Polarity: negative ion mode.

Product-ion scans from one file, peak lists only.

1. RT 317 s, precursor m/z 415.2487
No.;m/z;intensidade
1;415.2487;100

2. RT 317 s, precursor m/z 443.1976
No.;m/z;intensidade
1;441.1917;100
2;443.1977;5

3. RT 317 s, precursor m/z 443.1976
No.;m/z;intensidade
1;443.1971;100
2;202.0788;8
3;355.2180;7
4;343.1817;6

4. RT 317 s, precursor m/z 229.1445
No.;m/z;intensidade
1;229.1445;100

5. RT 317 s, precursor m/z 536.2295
No.;m/z;intensidade
1;536.2291;100

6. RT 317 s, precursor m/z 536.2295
No.;m/z;intensidade
1;536.2264;100
2;352.1188;99
3;467.1550;69
4;423.1686;33
5;176.0352;18
6;246.0772;13
7;289.1198;9
8;290.1230;8
9;202.0788;8
10;289.0595;6
11;230.0458;5
12;290.0674;5

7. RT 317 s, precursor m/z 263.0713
No.;m/z;intensidade
1;263.0713;100

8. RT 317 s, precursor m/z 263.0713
No.;m/z;intensidade
1;263.0715;100
2;191.0868;74
3;202.0788;11

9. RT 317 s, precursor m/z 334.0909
No.;m/z;intensidade
1;334.0909;100

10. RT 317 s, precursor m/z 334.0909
No.;m/z;intensidade
1;249.1132;100
2;334.0907;46
3;205.1233;43
4;202.0788;6

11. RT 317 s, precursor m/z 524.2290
No.;m/z;intensidade
1;524.2289;100

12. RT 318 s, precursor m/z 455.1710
No.;m/z;intensidade
1;455.1710;100

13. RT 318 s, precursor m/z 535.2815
No.;m/z;intensidade
1;535.2813;100

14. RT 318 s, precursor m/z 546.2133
No.;m/z;intensidade
1;546.2133;100
2;544.2081;11

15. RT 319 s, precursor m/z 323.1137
No.;m/z;intensidade
1;323.1137;100

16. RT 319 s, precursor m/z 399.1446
No.;m/z;intensidade
1;399.1447;100

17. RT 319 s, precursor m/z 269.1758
No.;m/z;intensidade
1;269.1758;100

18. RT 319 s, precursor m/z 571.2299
No.;m/z;intensidade
1;508.2345;100
2;439.1638;98
3;262.0723;37
4;202.0788;20

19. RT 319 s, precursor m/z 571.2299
No.;m/z;intensidade
1;508.2342;100
2;509.2375;32
3;571.2300;26
4;510.2401;6
5;511.2427;1

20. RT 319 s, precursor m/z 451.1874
No.;m/z;intensidade
1;451.1873;100

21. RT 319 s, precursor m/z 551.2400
No.;m/z;intensidade
1;551.2399;100

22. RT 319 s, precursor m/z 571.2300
No.;m/z;intensidade
1;508.2345;100
2;439.1637;90
3;262.0723;35
4;202.0788;32

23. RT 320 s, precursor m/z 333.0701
No.;m/z;intensidade
1;333.0701;100

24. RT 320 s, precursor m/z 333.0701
No.;m/z;intensidade
1;261.1169;100
2;96.9602;97
3;297.0938;69
4;333.0707;53
5;202.0788;16

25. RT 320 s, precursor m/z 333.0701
No.;m/z;intensidade
1;261.1167;100
2;96.9602;94
3;297.0937;62
4;333.0705;60
5;79.9575;10

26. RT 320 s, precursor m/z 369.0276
No.;m/z;intensidade
1;96.9602;100
2;369.0280;50
3;333.0517;48
4;259.1011;46
5;202.0788;35
6;295.0777;25

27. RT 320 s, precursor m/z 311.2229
No.;m/z;intensidade
1;311.2229;100
2;239.1289;12

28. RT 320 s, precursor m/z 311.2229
No.;m/z;intensidade
1;311.2231;100
2;293.2114;12

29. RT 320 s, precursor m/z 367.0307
No.;m/z;intensidade
1;367.0307;100

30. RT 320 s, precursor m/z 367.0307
No.;m/z;intensidade
1;96.9602;100
2;259.1012;83
3;331.0547;78
4;367.0309;60
5;295.0776;45
6;202.0788;29

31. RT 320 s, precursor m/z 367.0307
No.;m/z;intensidade
1;96.9602;100
2;331.0547;74
3;259.1011;72
4;367.0312;64
5;295.0779;47

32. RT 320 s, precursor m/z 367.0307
No.;m/z;intensidade
1;96.9602;100
2;259.1011;55
3;331.0548;52
4;367.0314;31
5;295.0779;29
6;202.0788;25

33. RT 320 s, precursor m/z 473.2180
No.;m/z;intensidade
1;473.2179;100

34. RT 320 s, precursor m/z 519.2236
No.;m/z;intensidade
1;519.2236;100

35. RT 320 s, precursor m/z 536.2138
No.;m/z;intensidade
1;536.2138;100

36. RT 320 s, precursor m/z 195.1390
No.;m/z;intensidade
1;195.1391;100

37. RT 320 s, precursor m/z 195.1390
No.;m/z;intensidade
1;195.1391;100

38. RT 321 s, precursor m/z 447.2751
No.;m/z;intensidade
1;447.2752;100
2;208.0741;11

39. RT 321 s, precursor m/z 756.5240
No.;m/z;intensidade
1;756.5239;100

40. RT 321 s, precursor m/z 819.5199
No.;m/z;intensidade
1;819.5205;100
2;712.4984;80
3;756.5245;37
4;384.2616;25
5;682.4885;11
6;713.5004;8
7;366.2505;5
8;91.0591;5
9;414.2719;4
10;757.5259;4
11;202.0788;4
12;297.2184;3
13;235.1818;2
14;270.2188;2

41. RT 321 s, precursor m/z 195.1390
No.;m/z;intensidade
1;195.1390;100

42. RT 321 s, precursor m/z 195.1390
No.;m/z;intensidade
1;195.1392;100
2;89.0244;2

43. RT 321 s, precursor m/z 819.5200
No.;m/z;intensidade
1;819.5201;100
2;712.4980;69
3;756.5241;34
4;384.2614;23
5;682.4874;10
6;713.4999;7
7;366.2503;5
8;91.0590;5
9;202.0788;5
10;414.2717;4
11;757.5244;3
12;297.2182;3
13;270.2184;3
14;235.1817;2

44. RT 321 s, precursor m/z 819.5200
No.;m/z;intensidade
1;819.5203;100
2;712.4974;70
3;756.5235;34
4;384.2612;22
5;682.4867;12
6;202.0788;8
7;713.4994;7
8;91.0580;5

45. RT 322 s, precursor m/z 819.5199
No.;m/z;intensidade
1;819.5201;100
2;712.4978;75
3;756.5241;35
4;384.2612;26
5;682.4879;13
6;713.4995;7
7;366.2504;6
8;202.0788;5
9;91.0590;5
10;414.2723;5
11;757.5239;4
12;297.2188;3
13;270.2187;3
14;235.1817;3

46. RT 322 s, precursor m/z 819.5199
No.;m/z;intensidade
1;819.5222;100
2;712.4981;74
3;756.5245;32
4;384.2617;23
5;682.4869;13
6;713.5011;9

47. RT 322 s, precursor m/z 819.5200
No.;m/z;intensidade
1;712.4987;100
2;682.4883;18
3;270.2189;13
4;252.2085;9
5;235.1818;9
6;756.5249;9
7;713.5007;9
8;384.2617;7
9;414.2724;7
10;309.2296;5
11;130.0623;5
12;202.0788;5
13;366.2513;4
14;327.2404;4

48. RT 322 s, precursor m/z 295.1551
No.;m/z;intensidade
1;295.1551;100

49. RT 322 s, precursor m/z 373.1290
No.;m/z;intensidade
1;373.1290;100

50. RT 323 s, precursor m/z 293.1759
No.;m/z;intensidade
1;293.1757;100
2;249.1859;32

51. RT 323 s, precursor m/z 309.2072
No.;m/z;intensidade
1;309.2072;100

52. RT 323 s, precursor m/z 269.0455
No.;m/z;intensidade
1;269.0455;100

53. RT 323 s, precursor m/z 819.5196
No.;m/z;intensidade
1;712.4982;100
2;682.4875;19
3;270.2188;13
4;713.5004;10
5;252.2083;9
6;756.5239;9
7;235.1816;9
8;384.2617;8
9;202.0788;7
10;414.2722;7
11;130.0623;5
12;309.2293;5
13;366.2513;5

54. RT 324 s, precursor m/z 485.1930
No.;m/z;intensidade
1;485.1929;100

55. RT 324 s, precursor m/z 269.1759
No.;m/z;intensidade
1;269.1758;100

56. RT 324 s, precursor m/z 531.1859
No.;m/z;intensidade
1;531.1862;100

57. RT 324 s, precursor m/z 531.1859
No.;m/z;intensidade
1;531.1894;100
2;202.0788;4
3;59.0216;4
4;154.0272;3

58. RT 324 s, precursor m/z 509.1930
No.;m/z;intensidade
1;509.1929;100

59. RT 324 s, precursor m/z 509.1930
No.;m/z;intensidade
1;509.1932;100
2;440.1695;22
3;176.0352;22
4;432.1693;16
5;389.1877;16
6;202.0788;15

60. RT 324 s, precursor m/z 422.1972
No.;m/z;intensidade
1;422.1972;100
